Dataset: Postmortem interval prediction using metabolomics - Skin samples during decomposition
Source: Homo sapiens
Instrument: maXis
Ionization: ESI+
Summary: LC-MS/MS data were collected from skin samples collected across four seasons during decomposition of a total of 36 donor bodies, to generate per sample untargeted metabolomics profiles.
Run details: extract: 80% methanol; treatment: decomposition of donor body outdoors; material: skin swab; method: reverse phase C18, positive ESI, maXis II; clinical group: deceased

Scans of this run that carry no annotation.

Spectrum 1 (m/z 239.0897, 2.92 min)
Big peaks (over 33%):
220.068 173.108 163.131 163.076 139.123 117.080 93.074
Mid-size peaks (8 to 33%):
231.098 223.111 211.098 181.041 179.085 164.069 163.047 134.061 105.071

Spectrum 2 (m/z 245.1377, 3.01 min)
Big peaks (over 33%):
245.135 227.130
Mid-size peaks (8 to 33%):
228.195 227.083 199.169 198.184 198.161 189.103 186.184
Small peaks (up to 8%):
236.090 227.163 226.156 209.143 199.200 189.082 171.113 135.112 128.070

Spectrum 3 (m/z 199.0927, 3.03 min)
Big peaks (over 33%):
199.094
Mid-size peaks (8 to 33%):
181.079 180.105 179.076 155.099 152.078 143.107 135.084 109.086
Small peaks (up to 8%):
182.094 171.113 154.081 153.084 141.082 134.107 113.028 95.092 93.068

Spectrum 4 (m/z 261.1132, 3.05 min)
Big peaks (over 33%):
245.136 243.128 243.035 242.151 230.126 227.125 227.087 225.151 215.124 207.133 197.120 197.100 183.049 175.068 143.085 137.094 129.098 123.079

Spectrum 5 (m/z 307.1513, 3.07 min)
Big peaks (over 33%):
307.150
Mid-size peaks (8 to 33%):
305.218 305.196 305.130
Small peaks (up to 8%):
305.100 291.187 290.220 290.175 288.148 288.127 282.188 272.055 249.182 238.113 168.865 160.133 141.019 133.054

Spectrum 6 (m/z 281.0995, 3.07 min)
Big peaks (over 33%):
279.148 279.110 265.145 263.162 263.078 259.980 227.068 220.102 205.101 205.079 198.146 189.097 187.136 143.063 140.065 125.058 123.114 98.060

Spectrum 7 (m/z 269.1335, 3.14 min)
Big peaks (over 33%):
269.135
Small peaks (up to 8%):
267.157 263.087 253.103 253.054 250.160 227.200 223.137 211.071 191.037 189.126 179.147 173.132 159.077 153.056 141.081 109.104 99.066

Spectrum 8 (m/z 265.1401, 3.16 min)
Big peaks (over 33%):
265.142
Small peaks (up to 8%):
263.126 257.099 249.137 249.104 247.085 234.112 229.148 222.177 209.121 207.143 206.154 203.014 183.078 181.086 177.071 165.126 86.095

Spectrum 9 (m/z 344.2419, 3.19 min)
Big peaks (over 33%):
344.238 172.131 163.075
Mid-size peaks (8 to 33%):
342.259 342.160 181.054 173.133 170.049 169.050 164.081 154.129 109.101 105.035
Small peaks (up to 8%):
186.150 156.132 143.112 139.114 86.096

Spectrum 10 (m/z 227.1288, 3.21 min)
Big peaks (over 33%):
227.133 215.050 209.158 209.116 203.097 186.184 180.068 179.110 173.091 165.067 163.110 151.114 149.059 137.087 121.102 109.099 99.045 91.052

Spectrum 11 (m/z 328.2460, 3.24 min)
Big peaks (over 33%):
328.248
Mid-size peaks (8 to 33%):
270.200
Small peaks (up to 8%):
326.186 311.199 310.245 310.206 292.230 271.180 268.219 253.192 252.198 250.212 242.172 233.151 225.147 208.134 198.150 171.137

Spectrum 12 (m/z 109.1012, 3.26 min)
Big peaks (over 33%):
109.101
Mid-size peaks (8 to 33%):
109.040
Small peaks (up to 8%):
109.563 109.511

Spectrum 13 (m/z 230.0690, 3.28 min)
Big peaks (over 33%):
230.066 215.021 197.010 105.035
Mid-size peaks (8 to 33%):
225.059 212.119 212.097 207.051 181.039 179.001 178.978 173.139 163.027 150.063 149.059
Small peaks (up to 8%):
214.970 213.104 160.991

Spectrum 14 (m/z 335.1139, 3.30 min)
Big peaks (over 33%):
230.065 105.034
Mid-size peaks (8 to 33%):
333.215 290.143 286.064 285.065 267.053 249.031 225.068 215.015 207.051 178.983 160.987 149.066
Small peaks (up to 8%):
216.113 209.122 178.006 145.017

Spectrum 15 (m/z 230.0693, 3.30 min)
Big peaks (over 33%):
215.015 105.033
Mid-size peaks (8 to 33%):
225.070 216.024 213.156 212.135 212.101 211.139 196.998 173.138 169.125 167.139 160.990 150.066 149.064 106.024 87.076 83.041

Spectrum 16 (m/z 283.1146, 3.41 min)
Big peaks (over 33%):
283.118
Mid-size peaks (8 to 33%):
281.175 268.133 266.181 265.233 265.152 265.107 247.131 238.074 209.071 207.104 183.113 149.054 131.056 109.093 105.037 93.071 83.091

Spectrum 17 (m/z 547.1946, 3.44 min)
Big peaks (over 33%):
337.103
Mid-size peaks (8 to 33%):
338.105 233.075
Small peaks (up to 8%):
545.264 339.114 335.183 277.093

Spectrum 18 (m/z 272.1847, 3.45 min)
Big peaks (over 33%):
272.183 255.125 149.059
Mid-size peaks (8 to 33%):
239.094 194.151 181.091 179.105 173.102 172.140 172.088 155.099 153.091 150.067 145.109 105.037 96.036
Small peaks (up to 8%):
109.025 102.046

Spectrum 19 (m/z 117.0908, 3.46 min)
Big peaks (over 33%):
117.093
Mid-size peaks (8 to 33%):
90.047 89.064 87.040

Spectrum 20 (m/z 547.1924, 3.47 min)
Big peaks (over 33%):
337.103
Mid-size peaks (8 to 33%):
338.107 233.076

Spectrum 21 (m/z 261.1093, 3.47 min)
Big peaks (over 33%):
259.169 255.062 247.084 245.139 245.112 244.143 242.142 234.102 233.012 227.146 225.142 200.146 184.113 176.101 173.102 168.914 165.101 107.087

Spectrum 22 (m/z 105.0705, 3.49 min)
Big peaks (over 33%):
105.035
Mid-size peaks (8 to 33%):
105.068 104.964

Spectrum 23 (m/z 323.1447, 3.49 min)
Big peaks (over 33%):
306.209
Mid-size peaks (8 to 33%):
321.169 321.132 317.073 306.159 305.166 289.181 277.099 265.123 265.067 227.136 214.235 203.145 197.116 177.143 173.136 135.076 87.099

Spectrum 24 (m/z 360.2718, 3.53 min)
Big peaks (over 33%):
360.273
Mid-size peaks (8 to 33%):
342.214 311.218 293.207 282.202 246.172 216.160 174.146 163.074 144.136
Small peaks (up to 8%):
358.265 343.229 324.218 251.154 246.156 209.120 198.155 198.141

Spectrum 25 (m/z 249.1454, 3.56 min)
Big peaks (over 33%):
249.145
Small peaks (up to 8%):
247.084 244.101 232.147 232.099 231.163 230.119 229.149 229.134 188.132 175.112 167.106 165.084 135.113 129.051 124.097 113.046 88.040

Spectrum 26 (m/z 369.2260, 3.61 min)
Big peaks (over 33%):
369.225 367.205
Mid-size peaks (8 to 33%):
367.259 367.155 95.085
Small peaks (up to 8%):
367.127 352.212 349.257 321.180 295.103 273.120 213.100 201.122 180.996 175.112 165.083 147.082 105.020

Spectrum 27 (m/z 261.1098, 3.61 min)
Big peaks (over 33%):
259.219 259.173 254.091 245.133 242.063 232.084 215.129 215.096 206.149 201.200 176.104 161.099 151.079 140.885 139.120 133.101 90.076

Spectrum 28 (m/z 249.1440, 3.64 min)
Big peaks (over 33%):
249.142
Mid-size peaks (8 to 33%):
233.038 231.108 231.080 230.136 215.132 214.133 213.150 204.131 150.100 125.085 101.065
Small peaks (up to 8%):
232.079 230.204 202.014 193.020 192.132 177.115

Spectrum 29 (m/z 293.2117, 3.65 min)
Big peaks (over 33%):
291.210 275.199 234.185 223.130 207.150 175.148 163.111 149.089 111.082
Mid-size peaks (8 to 33%):
284.124 275.166 274.197 261.183 257.158 245.031 231.155 177.128 121.066

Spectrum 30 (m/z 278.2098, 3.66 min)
Big peaks (over 33%):
278.207
Mid-size peaks (8 to 33%):
271.094 261.177 260.208 260.182 239.133 238.141 233.139 171.056 166.062 163.124 151.079 105.068 97.058 95.090
Small peaks (up to 8%):
249.937 118.978 108.056

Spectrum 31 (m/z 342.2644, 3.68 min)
Big peaks (over 33%):
163.075
Mid-size peaks (8 to 33%):
342.260 340.228 340.120 326.229 326.204 323.186 307.183 293.218 273.186 273.165 261.232 231.168 173.094 172.165 168.112 105.032 100.038

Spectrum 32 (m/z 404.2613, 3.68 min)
Big peaks (over 33%):
404.267 118.051
Mid-size peaks (8 to 33%):
402.248 312.166 311.228 288.183 268.139 249.105 233.121 219.133 218.139 207.059 200.161 189.042 172.131 169.124 163.077 149.092

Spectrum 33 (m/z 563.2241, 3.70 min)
Big peaks (over 33%):
337.105
Mid-size peaks (8 to 33%):
365.129 338.105 249.105
Small peaks (up to 8%):
561.277 366.124 363.182 352.236 351.217 351.190 349.193 337.150 301.206 250.106 233.078 170.032 144.055 142.162

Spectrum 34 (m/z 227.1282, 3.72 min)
Big peaks (over 33%):
211.143 211.097 209.120 184.169 181.108 173.066 171.086 168.124 168.073 163.140 163.099 149.058 127.111 95.083 93.073 91.052
Mid-size peaks (8 to 33%):
214.157 192.117

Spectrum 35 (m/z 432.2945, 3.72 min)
Big peaks (over 33%):
432.298 233.078
Mid-size peaks (8 to 33%):
430.299 414.289 318.190 251.114 234.075 221.120 146.080
Small peaks (up to 8%):
430.226 415.202 319.199 311.215 293.209 261.099 246.168 196.131 189.111

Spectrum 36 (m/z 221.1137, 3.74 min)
Big peaks (over 33%):
204.181 181.121 132.986 105.031 93.074
Mid-size peaks (8 to 33%):
164.074

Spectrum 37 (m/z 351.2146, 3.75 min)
Big peaks (over 33%):
351.212
Mid-size peaks (8 to 33%):
349.194 349.153
Small peaks (up to 8%):
349.256 348.261 335.133 334.195 333.211 331.196 307.200 303.094 291.216 287.147 266.173 206.141 181.084 163.078 121.107

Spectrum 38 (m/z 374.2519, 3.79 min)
Big peaks (over 33%):
374.252 356.238
Mid-size peaks (8 to 33%):
372.276 357.243 338.218 296.222 187.151 186.151
Small peaks (up to 8%):
372.241 358.250 357.203 356.154 339.221 314.234 260.186 184.130 130.124 95.083

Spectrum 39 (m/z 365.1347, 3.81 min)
Big peaks (over 33%):
365.131
Mid-size peaks (8 to 33%):
363.179 346.242
Small peaks (up to 8%):
363.111 349.197 346.130 293.219 227.109 224.082 209.118 201.120 190.119 181.086 171.031 167.079 130.067 109.100 100.081

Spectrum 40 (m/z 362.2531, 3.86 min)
Big peaks (over 33%):
362.258 360.269 246.170 175.098 163.075 155.110 102.051
Mid-size peaks (8 to 33%):
324.229 291.208 289.116 274.182 227.173 173.118 163.097 153.086 139.113 128.129 91.060

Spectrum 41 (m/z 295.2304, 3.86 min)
Big peaks (over 33%):
295.234 277.215
Mid-size peaks (8 to 33%):
293.206 278.227 209.116 209.082 187.106 165.122 162.069 155.041 125.045 125.007 111.085
Small peaks (up to 8%):
293.141 278.189 255.121 241.198 145.012

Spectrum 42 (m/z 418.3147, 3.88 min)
Big peaks (over 33%):
418.321 416.333 304.208 213.144
Mid-size peaks (8 to 33%):
401.216 401.180 398.304 398.227 383.217 287.171 275.170 233.072 214.161 200.121 190.100 174.149 163.083 125.092

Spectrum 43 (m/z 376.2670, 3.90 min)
Big peaks (over 33%):
376.268
Mid-size peaks (8 to 33%):
374.288 374.245 338.227 274.219 226.167 221.156 198.130 188.160 179.104 174.143 171.110 163.075 141.095 135.086 109.084 107.088 95.077

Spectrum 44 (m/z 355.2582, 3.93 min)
Big peaks (over 33%):
355.255 353.220 311.218
Mid-size peaks (8 to 33%):
353.279 353.179 337.213 323.225 312.222 311.155 293.207 293.198 277.218 252.184 204.126 189.093 181.126 165.090 112.123

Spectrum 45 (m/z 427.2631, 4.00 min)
Big peaks (over 33%):
427.263
Mid-size peaks (8 to 33%):
425.288 425.239 425.177 374.216 311.220 276.167 273.042 267.137 193.123 99.087
Small peaks (up to 8%):
408.238 364.190 342.048 302.194 189.127 173.130 163.038

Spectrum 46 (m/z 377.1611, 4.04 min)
Big peaks (over 33%):
295.082 258.102
Mid-size peaks (8 to 33%):
375.288 313.097 295.228 259.132 259.103 215.025 197.008 191.056 178.998 173.115 160.994 160.976 105.035
Small peaks (up to 8%):
314.106 277.076 213.149

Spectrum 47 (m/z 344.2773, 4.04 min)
Big peaks (over 33%):
344.275 342.264 216.158 172.168 163.075
Mid-size peaks (8 to 33%):
311.222 295.218 293.206 289.198 258.095 230.176 210.151 198.150 173.175 164.073 158.151 157.140 156.132

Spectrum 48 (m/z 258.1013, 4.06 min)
Big peaks (over 33%):
240.150 239.157 215.028 197.012 164.080 163.074 105.034
Mid-size peaks (8 to 33%):
256.196 241.154 210.076 209.081 187.157 181.123 179.998 179.004 166.090 160.986 99.043

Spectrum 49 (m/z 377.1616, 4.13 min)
Big peaks (over 33%):
313.092 295.079 258.094 215.022 199.118 187.116 185.059 178.999
Mid-size peaks (8 to 33%):
375.250 375.231 358.235 343.228 323.252 277.215 197.082 176.142 141.093 105.036

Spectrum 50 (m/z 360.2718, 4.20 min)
Big peaks (over 33%):
360.273 342.259 228.157 214.147 210.146 170.152
Mid-size peaks (8 to 33%):
343.277 277.216 229.162 196.132 173.119 163.076 157.144 156.138 142.162 125.094 111.084 98.098

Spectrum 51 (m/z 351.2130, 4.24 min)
Big peaks (over 33%):
351.212
Mid-size peaks (8 to 33%):
349.196
Small peaks (up to 8%):
349.153 338.882 333.253 279.193 277.095 275.153 274.213 268.178 267.076 261.115 257.153 209.039 195.118 179.115 107.051 97.057

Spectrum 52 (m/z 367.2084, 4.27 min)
Big peaks (over 33%):
367.209 365.134
Mid-size peaks (8 to 33%):
365.187 251.121 234.119
Small peaks (up to 8%):
365.272 365.227 365.072 347.227 307.163 293.134 225.090 211.117 195.102 195.087 165.088 145.046 95.087

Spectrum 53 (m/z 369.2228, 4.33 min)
Big peaks (over 33%):
369.225
Mid-size peaks (8 to 33%):
367.206 281.136 251.127 209.114 195.099
Small peaks (up to 8%):
367.145 352.208 282.139 277.216 272.130 254.137 253.169 235.130 211.127 209.086 196.101 173.120

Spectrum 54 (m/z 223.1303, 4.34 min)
Big peaks (over 33%):
223.130
Mid-size peaks (8 to 33%):
213.088 207.133 207.080 205.146 199.021 183.118 171.080 166.116 159.108 110.106 95.046 93.065
Small peaks (up to 8%):
205.068 152.027

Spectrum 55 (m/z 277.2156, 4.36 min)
Big peaks (over 33%):
231.226 226.044 221.155 212.149 205.094 193.130 193.103 191.083 179.111 175.114 173.098 171.081 166.093 163.099 155.109 148.126 137.086 107.083

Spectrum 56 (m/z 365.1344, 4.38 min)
Big peaks (over 33%):
365.135
Mid-size peaks (8 to 33%):
277.218 189.111
Small peaks (up to 8%):
363.197 347.183 346.249 345.252 295.224 293.141 278.211 247.088 175.076 173.121 171.098 171.075 163.115 121.105 109.106

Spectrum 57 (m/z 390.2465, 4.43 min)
Big peaks (over 33%):
390.248 388.297
Mid-size peaks (8 to 33%):
374.231 311.230 293.212 275.207 257.188 256.184 243.059 231.138 230.124 212.133 130.058 119.050 118.053 111.031 107.093 82.064

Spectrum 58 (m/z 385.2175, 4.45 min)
Big peaks (over 33%):
383.197 230.137 195.099
Mid-size peaks (8 to 33%):
383.152 368.225 275.194 270.203 267.115 251.130 247.085 238.151 228.198 200.200 184.128 173.116 161.097 107.049 98.100

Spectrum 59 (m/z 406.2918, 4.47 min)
Big peaks (over 33%):
406.290
Mid-size peaks (8 to 33%):
292.230 274.215
Small peaks (up to 8%):
390.205 389.272 389.209 388.279 388.247 388.188 387.218 385.163 327.214 315.196 292.204 275.209 248.073 189.126 144.104

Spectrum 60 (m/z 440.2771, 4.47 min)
Big peaks (over 33%):
440.275
Mid-size peaks (8 to 33%):
438.293 438.252 423.254 422.283 422.248 326.240 274.212 240.201 233.075
Small peaks (up to 8%):
421.275 403.183 292.228 284.168 275.234 261.099 251.069 191.185

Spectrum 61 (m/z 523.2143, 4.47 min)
Big peaks (over 33%):
523.212
Mid-size peaks (8 to 33%):
521.348 521.293 463.202 463.173 403.166 183.115
Small peaks (up to 8%):
520.304 464.173 350.232 323.270 229.067 223.110 196.091 179.112 131.075 109.100 101.051

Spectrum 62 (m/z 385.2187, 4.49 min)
Big peaks (over 33%):
385.222 383.312 383.205 195.100
Mid-size peaks (8 to 33%):
383.274 367.222 366.222 365.196 267.121 251.128 250.108 235.091 231.142 211.094 196.103 182.114 166.099 121.101

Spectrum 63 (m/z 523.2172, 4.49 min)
Big peaks (over 33%):
523.215
Mid-size peaks (8 to 33%):
521.339 521.313 520.306 464.198 463.192 463.143 403.176 223.110 194.154
Small peaks (up to 8%):
507.348 498.998 404.167 335.224 307.186 274.216 262.110 201.138

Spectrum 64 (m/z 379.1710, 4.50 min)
Big peaks (over 33%):
377.265 377.242 377.202 361.210 359.217 335.189 314.099 233.086 233.058 225.081 213.078 167.106 165.096 163.083 160.123 151.113 125.088 122.104

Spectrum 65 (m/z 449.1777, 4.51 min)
Big peaks (over 33%):
449.176
Mid-size peaks (8 to 33%):
333.088
Small peaks (up to 8%):
447.268 447.240 446.297 429.254 334.106 293.211 273.101 259.155 255.155 251.134 245.135 233.076 227.132 164.098 139.115 137.050

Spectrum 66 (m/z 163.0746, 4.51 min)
Big peaks (over 33%):
163.071 105.035

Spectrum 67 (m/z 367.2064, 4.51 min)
Big peaks (over 33%):
367.206 365.194 365.138
Mid-size peaks (8 to 33%):
365.241 293.134 279.125 221.111 207.098 195.093
Small peaks (up to 8%):
349.242 280.131 264.134 263.125 251.126 241.069 197.042 154.164 83.052

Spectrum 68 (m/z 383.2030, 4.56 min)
Big peaks (over 33%):
383.204 381.218
Mid-size peaks (8 to 33%):
367.169 365.235 215.109 211.100 211.083 195.101 151.068
Small peaks (up to 8%):
348.163 336.211 330.222 321.247 303.233 267.122 245.034 169.045 109.066

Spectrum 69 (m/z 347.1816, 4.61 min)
Big peaks (over 33%):
347.180 165.052
Mid-size peaks (8 to 33%):
345.226 345.131 293.200 291.180 275.216 259.201 229.114 225.157 174.099 166.057 165.018 141.092 121.030 107.085 99.082
Small peaks (up to 8%):
101.020

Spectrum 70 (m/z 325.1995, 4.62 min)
Big peaks (over 33%):
325.195 323.176 307.200 289.179 107.085
Mid-size peaks (8 to 33%):
323.265 323.236 309.205 306.209 291.184 271.174 211.129 208.128 193.126 189.120 149.067 139.072 95.078

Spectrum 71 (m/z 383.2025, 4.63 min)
Big peaks (over 33%):
381.258 381.200 367.252
Mid-size peaks (8 to 33%):
381.127 381.082 363.316 363.206 363.172 293.210 284.196 267.175 267.110 245.114 233.116 223.096 186.007 183.134 135.083

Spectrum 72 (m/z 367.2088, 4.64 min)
Big peaks (over 33%):
367.204 365.191 365.135 249.111
Mid-size peaks (8 to 33%):
250.117 223.093 195.097 181.085
Small peaks (up to 8%):
351.245 349.206 279.117 276.188 267.115 265.100 239.085 223.129 221.116 208.110

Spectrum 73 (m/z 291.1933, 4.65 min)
Big peaks (over 33%):
289.178 285.067 275.182 255.170 229.195 227.101 217.173 177.114 173.099 171.122 159.121 151.026 149.129 141.090 135.048 121.037 111.077 109.099

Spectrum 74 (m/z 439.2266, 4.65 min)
Big peaks (over 33%):
439.226
Mid-size peaks (8 to 33%):
437.270
Small peaks (up to 8%):
437.217 421.194 342.193 324.217 308.192 293.205 277.217 277.193 259.169 256.194 249.222 235.112 195.121 195.087 148.055 95.085
